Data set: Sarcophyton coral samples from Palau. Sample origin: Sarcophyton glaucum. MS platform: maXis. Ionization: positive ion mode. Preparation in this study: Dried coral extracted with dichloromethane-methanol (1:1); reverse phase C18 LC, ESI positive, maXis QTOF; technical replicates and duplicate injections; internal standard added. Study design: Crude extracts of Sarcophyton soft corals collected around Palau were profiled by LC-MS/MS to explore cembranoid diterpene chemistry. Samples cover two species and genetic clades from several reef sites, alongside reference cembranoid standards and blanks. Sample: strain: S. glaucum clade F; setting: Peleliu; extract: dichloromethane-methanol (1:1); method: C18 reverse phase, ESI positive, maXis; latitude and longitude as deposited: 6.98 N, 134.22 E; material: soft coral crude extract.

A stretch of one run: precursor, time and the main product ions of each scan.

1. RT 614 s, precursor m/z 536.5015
250.2358 7, 256.2475 4, 262.2369 100, 263.2396 20, 280.2486 17

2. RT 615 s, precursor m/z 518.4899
121.0709 8, 233.1321 5, 250.2366 6, 262.2382 100, 263.2409 21, 280.2475 20, 281.2518 10, 500.4717 6, 515.3558 10, 516.3519 8

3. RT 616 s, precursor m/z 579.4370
95.0162 2, 121.0716 1, 175.0895 2, 323.1859 38, 324.1892 11, 325.1992 7, 327.2186 3, 577.4268 4, 579.4366 100

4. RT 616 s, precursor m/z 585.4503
327.2171 5, 582.4585 6, 583.4683 100, 585.4491 66

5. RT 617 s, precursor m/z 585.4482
327.2179 3, 329.1994 1, 582.4540 4, 583.4680 32, 585.4478 100

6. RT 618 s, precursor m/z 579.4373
161.1071 1, 321.1716 1, 323.1870 15, 324.1898 3, 325.2018 3, 326.2066 1, 327.2167 2, 576.4664 1, 577.4304 4, 579.4370 100

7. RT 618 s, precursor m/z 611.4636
353.1990 11, 355.2146 100, 356.2150 21, 357.2296 13, 362.2975 7, 551.4415 23, 552.4449 10, 608.6696 13, 609.4532 27, 611.4619 86

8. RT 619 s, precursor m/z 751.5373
313.2615 2, 320.1354 2, 361.2643 3, 495.2888 6, 496.2925 1, 497.3054 16, 498.3076 4, 696.5250 1, 749.5609 4, 751.5350 100

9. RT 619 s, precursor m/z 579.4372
121.0713 1, 323.1867 10, 324.1901 2, 325.2032 2, 577.4276 2, 579.4375 100

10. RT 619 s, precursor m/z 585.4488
325.2015 3, 327.2157 11, 328.2198 3, 329.2018 3, 581.4432 3, 582.4535 32, 583.4674 100, 585.4487 92

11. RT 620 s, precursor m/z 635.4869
353.2210 7, 354.2220 2, 384.2790 2, 579.4355 10, 580.4413 3, 593.4383 2, 632.4872 1, 633.4488 1, 633.5055 2, 635.4869 100

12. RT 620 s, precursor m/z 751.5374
184.0497 9, 361.2625 24, 497.3039 21, 498.3097 9, 580.4387 12, 581.4479 7, 644.4132 6, 748.5343 7, 749.5543 24, 751.5388 100

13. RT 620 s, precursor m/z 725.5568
337.2574 2, 469.3092 29, 470.3114 7, 471.3112 2, 593.5092 2, 685.4335 3, 722.5570 2, 723.5075 1, 723.5500 2, 725.5568 100

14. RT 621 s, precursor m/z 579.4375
323.1868 9, 324.1894 1, 325.1992 1, 576.4327 1, 577.4250 1, 579.4373 100

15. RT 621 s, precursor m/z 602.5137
121.0697 5, 145.0731 7, 157.0759 9, 283.1936 6, 301.2019 7, 343.2137 26, 344.2133 7, 347.2456 5, 599.4628 100, 600.4666 65

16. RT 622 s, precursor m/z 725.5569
469.3093 42, 470.3127 12, 471.3248 3, 579.4344 2, 593.5157 4, 594.5143 3, 685.4337 5, 722.5545 4, 723.5563 4, 725.5571 100

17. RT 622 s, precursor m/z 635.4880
107.0528 5, 353.2192 8, 377.2567 4, 381.1950 4, 575.4297 11, 579.4368 28, 580.4447 6, 632.4808 12, 633.5068 29, 635.4891 100

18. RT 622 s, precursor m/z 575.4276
321.1699 2, 323.1867 7, 351.1677 5, 352.1724 1, 463.2980 22, 464.2986 6, 515.4348 3, 572.4761 1, 573.4462 5, 575.4271 100

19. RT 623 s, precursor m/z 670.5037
417.3018 44, 418.3048 7, 446.2479 7, 447.2485 3, 558.3758 23, 559.3765 7, 611.4581 4, 667.5061 5, 668.5833 4, 670.5032 100

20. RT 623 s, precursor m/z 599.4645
181.0266 4, 340.1833 6, 341.1983 17, 342.1970 4, 343.2135 26, 344.2123 6, 541.4586 5, 596.4667 20, 597.4504 45, 599.4637 100

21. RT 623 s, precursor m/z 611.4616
327.2164 2, 353.1983 1, 355.2141 20, 356.2168 4, 357.2262 3, 608.4346 4, 608.6721 4, 609.4454 10, 609.6701 2, 611.4632 100

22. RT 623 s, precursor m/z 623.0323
365.2000 26, 393.9642 19, 475.9896 15, 477.9849 34, 540.0044 84, 558.0147 27, 561.4257 72, 562.4299 27, 621.4501 65, 623.0314 100

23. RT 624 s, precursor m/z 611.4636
353.1969 2, 355.2144 16, 356.2175 4, 357.2277 2, 358.2294 1, 553.4587 1, 608.4309 3, 608.6655 1, 609.4432 4, 611.4644 100

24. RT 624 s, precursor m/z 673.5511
310.2619 4, 415.2355 4, 417.3014 45, 418.3046 14, 558.3729 4, 563.3522 6, 611.4637 3, 670.5025 20, 671.4930 28, 673.5497 100

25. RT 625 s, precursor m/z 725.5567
337.2601 2, 416.3147 2, 469.3092 34, 470.3127 8, 471.3145 1, 593.5046 2, 645.5042 1, 685.4377 3, 723.5154 2, 725.5564 100

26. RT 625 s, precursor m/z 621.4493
365.1995 94, 366.2013 21, 475.9872 21, 477.9841 32, 540.0035 100, 558.0157 39, 561.4248 27, 565.4591 23, 619.5237 23, 621.4499 89

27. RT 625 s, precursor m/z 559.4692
266.2712 10, 284.2796 9, 303.2166 72, 304.2227 12, 305.2323 9, 538.5182 18, 539.5215 12, 556.4467 8, 557.4501 49, 559.4666 100

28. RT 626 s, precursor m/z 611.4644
135.0887 1, 353.1994 2, 355.2144 16, 356.2168 4, 357.2280 1, 608.4227 4, 609.4359 3, 611.4647 100

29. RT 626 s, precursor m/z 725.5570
337.2594 1, 469.3083 35, 470.3121 9, 471.3159 2, 593.5147 2, 594.5157 1, 685.4362 1, 722.5613 2, 725.5568 100

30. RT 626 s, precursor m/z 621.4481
365.1996 37, 455.9804 14, 475.9893 13, 477.9846 30, 540.0041 72, 558.0154 21, 563.4430 23, 565.4583 18, 619.5291 30, 621.4486 100

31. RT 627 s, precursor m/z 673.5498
415.2372 3, 417.3024 20, 418.3061 3, 451.2271 3, 563.3552 6, 564.3594 4, 604.5232 2, 670.5074 13, 671.4900 26, 673.5426 100

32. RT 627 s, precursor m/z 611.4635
327.2126 2, 353.1972 7, 354.2023 3, 355.2148 21, 356.2174 7, 357.2309 13, 358.2314 2, 608.4247 13, 609.4407 14, 611.4618 100

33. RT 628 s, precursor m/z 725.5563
469.3096 42, 470.3128 9, 471.3161 1, 593.5114 3, 722.5616 3, 723.5490 3, 725.5562 100

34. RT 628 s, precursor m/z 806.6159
184.0513 1, 496.3189 1, 803.5984 1, 804.6091 1, 806.6169 100

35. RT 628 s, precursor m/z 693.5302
317.2334 1, 335.2504 1, 411.2679 4, 412.2639 1, 436.2752 1, 651.4879 1, 690.5535 1, 691.4594 1, 691.5475 1, 693.5297 100

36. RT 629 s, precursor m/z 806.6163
803.6119 1, 806.6160 100

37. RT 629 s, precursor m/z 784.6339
259.2264 16, 276.2539 100, 277.2560 21, 294.2656 11, 328.3094 22, 424.3709 13, 586.5553 28, 587.5580 14, 604.5651 20, 766.6239 10

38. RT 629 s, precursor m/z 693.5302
353.2198 1, 411.2655 3, 412.2705 1, 651.4801 1, 690.5317 1, 691.5429 1, 693.5301 100

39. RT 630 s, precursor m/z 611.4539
307.1908 8, 327.2151 8, 353.2014 10, 355.2132 23, 357.2309 54, 358.2319 8, 608.4326 7, 608.6710 9, 609.4491 26, 611.4586 100

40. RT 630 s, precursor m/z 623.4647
393.9600 18, 413.9718 17, 455.9802 19, 475.9879 34, 477.9852 46, 540.0057 100, 558.0129 38, 561.4254 34, 621.4496 77, 623.4633 64

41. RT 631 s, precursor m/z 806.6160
184.0512 1, 496.3210 1, 806.6163 100

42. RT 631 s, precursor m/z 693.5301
124.0134 1, 374.2932 1, 411.2657 5, 412.2684 1, 438.2959 2, 630.5424 2, 690.5248 1, 691.5287 1, 691.5737 1, 693.5300 100

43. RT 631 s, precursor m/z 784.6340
259.2256 15, 276.2534 100, 277.2562 20, 328.3112 14, 424.3712 16, 586.5530 32, 587.5616 15, 588.5678 10, 604.5646 17, 766.6208 12

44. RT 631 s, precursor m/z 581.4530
282.2699 1, 299.1838 1, 323.1862 16, 324.1865 2, 325.2031 15, 326.2053 3, 327.2212 3, 578.4214 1, 579.4377 26, 581.4533 100

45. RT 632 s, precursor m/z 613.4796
261.1296 1, 354.2025 1, 355.2143 11, 356.2166 2, 357.2297 26, 358.2333 6, 359.2413 2, 610.4492 5, 611.4627 28, 613.4785 100

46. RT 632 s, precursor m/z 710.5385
454.2909 60, 455.2956 17, 456.2879 4, 707.5608 3, 708.5541 2, 710.5388 100

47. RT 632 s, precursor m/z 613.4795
353.1978 1, 354.2070 1, 355.2145 9, 356.2150 2, 357.2304 23, 358.2323 7, 359.2364 2, 610.4540 4, 611.4631 26, 613.4791 100

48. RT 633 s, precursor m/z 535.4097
95.0150 7, 119.0566 3, 149.0694 9, 173.1091 2, 264.2519 23, 282.2643 7, 285.2047 3, 307.1906 30, 308.1932 5, 535.4097 100

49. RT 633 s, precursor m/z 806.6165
184.0521 1, 226.9309 2, 383.3627 1, 741.5997 2, 802.8831 1, 803.5877 2, 804.5351 1, 804.5810 1, 804.6728 1, 806.6157 100

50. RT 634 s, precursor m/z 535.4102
95.0141 10, 149.0699 8, 159.0925 4, 252.2525 6, 264.2525 47, 265.2565 8, 282.2638 12, 307.1906 29, 308.1930 5, 535.4105 100

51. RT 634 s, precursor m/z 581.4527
282.2646 1, 323.1869 8, 324.1960 1, 325.2026 28, 326.2055 6, 327.2169 5, 329.1936 3, 578.5128 1, 579.4370 31, 581.4516 100

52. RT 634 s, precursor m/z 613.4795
354.2018 3, 355.2140 27, 356.2166 5, 357.2317 28, 358.2304 7, 359.2372 3, 557.4503 5, 610.4550 17, 611.4649 83, 613.4800 100

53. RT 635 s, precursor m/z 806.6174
124.0566 2, 158.9380 2, 184.0518 2, 410.3824 2, 739.5632 3, 741.5717 3, 772.5789 2, 803.6185 4, 804.6116 4, 806.6179 100

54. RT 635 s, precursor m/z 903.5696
537.2458 22, 538.2553 43, 565.2444 30, 566.2444 18, 607.2525 27, 625.2656 100, 626.2678 39, 885.5591 34, 886.5603 20, 903.5681 98

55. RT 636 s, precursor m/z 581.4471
93.0374 7, 323.1861 21, 324.1938 8, 325.2018 64, 326.2050 17, 327.1819 8, 327.2167 6, 329.1968 6, 578.6586 9, 579.4413 100

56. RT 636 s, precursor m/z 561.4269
95.0146 4, 149.0687 4, 153.0661 3, 173.1058 5, 307.1910 24, 308.1929 4, 559.3794 4, 559.4372 10, 559.5124 19, 561.4269 100

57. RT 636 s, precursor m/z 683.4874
339.2192 7, 383.2474 21, 399.2435 82, 400.2464 22, 424.2783 11, 616.5276 12, 623.4693 7, 680.5265 42, 681.5309 26, 683.4877 100

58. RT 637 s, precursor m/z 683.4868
339.2180 9, 383.2464 19, 399.2430 83, 400.2462 20, 424.2802 13, 616.5257 11, 617.5310 6, 680.5265 38, 681.5308 22, 683.4877 100

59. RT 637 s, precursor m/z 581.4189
282.2642 3, 300.3108 2, 301.1991 2, 323.1854 12, 324.1893 4, 325.2010 22, 326.2067 6, 327.2194 6, 579.4462 30, 581.4218 100

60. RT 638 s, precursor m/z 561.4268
95.0153 9, 159.0903 4, 196.0716 4, 307.1904 22, 308.1954 4, 558.4576 4, 559.3853 5, 559.4606 8, 559.5146 16, 561.4259 100

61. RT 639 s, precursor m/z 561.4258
95.0153 6, 149.0705 6, 196.0727 6, 307.1897 27, 308.1935 7, 558.4475 4, 559.3819 4, 559.4666 6, 559.5143 13, 561.4261 100

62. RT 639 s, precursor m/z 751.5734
347.2065 1, 361.2629 3, 362.2657 1, 392.2820 1, 469.3025 2, 470.3192 1, 694.5394 1, 709.5240 1, 748.5567 1, 751.5728 100

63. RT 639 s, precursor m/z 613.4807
294.2692 4, 354.1974 3, 355.2153 10, 356.2140 5, 357.2302 24, 358.2389 4, 384.2764 4, 610.4564 6, 611.4632 27, 613.4801 100

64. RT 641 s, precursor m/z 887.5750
531.2364 12, 549.2474 11, 591.2595 100, 592.2626 42, 593.2656 8, 608.2612 15, 609.2700 54, 610.2735 21, 869.5615 10, 887.5739 29

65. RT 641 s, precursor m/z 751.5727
347.2122 1, 361.2631 2, 469.3105 3, 470.3063 1, 694.5437 2, 695.5503 1, 748.5531 1, 749.5789 1, 751.5731 100

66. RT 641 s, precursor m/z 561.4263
95.0153 8, 149.0691 5, 277.2001 3, 285.2061 2, 307.1894 32, 308.1946 9, 559.4213 2, 559.4675 5, 559.5129 8, 561.4256 100

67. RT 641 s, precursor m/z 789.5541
279.0724 14, 297.0841 8, 298.0889 3, 617.4062 4, 677.4256 5, 729.5304 9, 730.5314 5, 786.5886 15, 787.5919 7, 789.5530 100

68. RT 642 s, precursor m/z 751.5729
361.2650 3, 438.2966 1, 469.3105 3, 630.5422 1, 694.5438 11, 695.5488 4, 696.5450 1, 748.5522 3, 749.5609 3, 751.5734 100

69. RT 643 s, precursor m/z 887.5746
531.2361 13, 591.2601 100, 592.2624 47, 608.2650 18, 609.2694 61, 610.2741 16, 869.5659 12, 884.6292 32, 885.6339 23, 887.5741 30

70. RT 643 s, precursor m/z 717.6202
90.0026 4, 108.0158 23, 352.3110 100, 353.3138 22, 398.3000 6, 416.3124 78, 417.3148 25, 418.3105 7

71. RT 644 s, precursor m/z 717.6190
108.0159 19, 334.2989 5, 349.1879 3, 352.3103 100, 353.3138 26, 398.3013 6, 416.3114 78, 417.3159 22, 418.3122 5, 714.5310 5

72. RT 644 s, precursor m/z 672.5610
90.0015 4, 108.0156 22, 334.2969 7, 352.3108 100, 353.3133 22, 416.3118 37, 417.3163 9, 422.2968 6, 607.4680 8, 669.5058 5

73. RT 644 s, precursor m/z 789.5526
233.0630 6, 279.0724 19, 297.0836 17, 298.0853 5, 353.1479 5, 729.5319 9, 730.5320 5, 786.5920 8, 787.5949 7, 789.5533 100

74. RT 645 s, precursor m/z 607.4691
323.1850 9, 325.2008 2, 348.2752 8, 349.2057 3, 349.2782 3, 353.2015 2, 355.2122 3, 604.5234 13, 605.5208 11, 607.4689 100

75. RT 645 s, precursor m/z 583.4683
266.2668 3, 267.2763 1, 308.2810 2, 325.1998 2, 327.2173 9, 328.2233 1, 580.4370 3, 581.2872 1, 581.4522 16, 583.4677 100

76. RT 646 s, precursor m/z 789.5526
233.0635 6, 251.0734 5, 261.0597 5, 279.0715 28, 280.0764 7, 297.0822 20, 729.5372 10, 786.5911 4, 787.5962 4, 789.5521 100

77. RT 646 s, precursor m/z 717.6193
108.0167 29, 349.1919 12, 352.3101 100, 353.3117 21, 416.3116 94, 417.3144 32, 714.5273 14, 715.0265 15, 715.5305 10, 715.5800 11

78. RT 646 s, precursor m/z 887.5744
531.2346 12, 559.2322 10, 591.2580 100, 592.2625 46, 608.2612 17, 609.2690 55, 610.2726 21, 869.5633 12, 885.5587 18, 887.5716 35

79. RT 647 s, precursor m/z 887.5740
531.2353 12, 591.2593 100, 592.2626 41, 593.2666 9, 608.2615 14, 609.2696 47, 610.2736 19, 869.5624 11, 885.5593 18, 887.5728 29

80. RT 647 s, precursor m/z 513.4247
102.0572 2, 228.2156 1, 255.2220 1, 256.2474 20, 257.2516 4, 274.2592 5, 283.2481 13, 284.2512 6, 510.5827 4, 513.4233 100

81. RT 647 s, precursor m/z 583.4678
266.2693 28, 282.2648 9, 308.2842 19, 326.2953 10, 327.2175 16, 564.5353 9, 566.5509 10, 580.4380 9, 581.4523 36, 583.4692 100

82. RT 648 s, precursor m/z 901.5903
531.2354 10, 563.2625 13, 591.2590 100, 592.2623 41, 622.2793 10, 623.2849 31, 624.2899 12, 869.5629 19, 870.5670 12, 901.5894 33

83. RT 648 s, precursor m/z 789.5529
233.0612 9, 251.0736 4, 279.0718 29, 297.0832 23, 298.0897 5, 729.5296 6, 730.5385 6, 786.5902 8, 787.6059 9, 789.5526 100

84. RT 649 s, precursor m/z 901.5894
531.2357 11, 563.2635 14, 591.2593 100, 592.2625 39, 593.2643 9, 623.2852 31, 624.2883 11, 869.5621 17, 870.5639 11, 901.5891 29

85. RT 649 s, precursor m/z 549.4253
95.0149 6, 131.0552 2, 133.0719 2, 135.0888 2, 145.0739 2, 149.0692 5, 161.0701 2, 307.1895 22, 308.1927 6, 549.4251 100

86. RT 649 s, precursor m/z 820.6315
146.9564 1, 184.0499 1, 613.5527 1, 753.5571 1, 759.5339 3, 760.5389 1, 817.6136 2, 818.6133 2, 820.6325 100

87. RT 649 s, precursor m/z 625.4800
369.2288 32, 370.2344 7, 393.9607 5, 477.9806 7, 540.0032 15, 558.0156 5, 622.0295 100, 623.0292 33, 623.4659 22, 625.4804 81

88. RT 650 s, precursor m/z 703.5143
286.1302 1, 304.1427 1, 322.1524 1, 350.1481 1, 479.2551 4, 480.2631 1, 591.3848 14, 592.3896 5, 593.3947 1, 703.5142 100

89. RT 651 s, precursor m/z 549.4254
95.0160 6, 135.0884 4, 149.0690 7, 157.0750 4, 262.2359 12, 295.1902 5, 296.3144 7, 307.1894 21, 308.1984 6, 549.4265 100

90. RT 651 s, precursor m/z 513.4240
158.9367 1, 228.2135 2, 256.2478 10, 257.2524 2, 283.2488 11, 284.2545 2, 311.2792 3, 510.5815 4, 511.4033 1, 513.4232 100

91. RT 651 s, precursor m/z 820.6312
146.9528 2, 224.1842 2, 348.1325 3, 586.5104 2, 587.5208 2, 759.5355 8, 760.5286 3, 817.5835 2, 818.6076 8, 820.6320 100

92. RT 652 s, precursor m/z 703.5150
286.1294 1, 322.1501 1, 461.2448 1, 462.2795 1, 479.2585 3, 480.2597 1, 591.3857 15, 592.3897 5, 701.5162 1, 703.5142 100

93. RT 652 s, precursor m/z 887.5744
531.2372 12, 559.2327 7, 591.2596 100, 592.2632 43, 593.2662 9, 608.2617 13, 609.2692 51, 610.2744 18, 869.5657 11, 887.5757 25

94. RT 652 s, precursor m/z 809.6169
158.9385 1, 527.3498 2, 528.3553 1, 806.6170 1, 807.6158 1, 809.6168 100

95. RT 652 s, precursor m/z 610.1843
221.0667 17, 239.0774 17, 284.9953 21, 299.0488 21, 355.0595 66, 356.0588 22, 357.0548 15, 607.4704 100, 608.4743 47, 608.6689 12

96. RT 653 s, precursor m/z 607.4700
239.0784 9, 284.9934 10, 299.0480 9, 348.2766 14, 355.0589 28, 356.0577 8, 604.5251 15, 605.4557 16, 605.5219 15, 607.4686 100

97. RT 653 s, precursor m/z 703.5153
286.1346 1, 350.1474 1, 461.2369 1, 479.2582 5, 480.2660 1, 591.3884 15, 592.3875 7, 593.3922 2, 701.5366 2, 703.5148 100

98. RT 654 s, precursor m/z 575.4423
95.0151 5, 107.0540 1, 149.0709 3, 196.0744 2, 199.1268 1, 291.2194 1, 307.1896 14, 308.1943 4, 573.4509 1, 575.4420 100

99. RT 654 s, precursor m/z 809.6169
410.3798 1, 527.3513 1, 528.3629 1, 555.2272 1, 583.2576 1, 753.5880 1, 806.6168 1, 807.6164 1, 807.6854 1, 809.6158 100

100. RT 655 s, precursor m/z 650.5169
330.2658 12, 331.2682 2, 332.2831 4, 348.2809 2, 394.2684 27, 395.2693 8, 586.5174 40, 587.5198 17, 588.5266 3, 650.5165 100
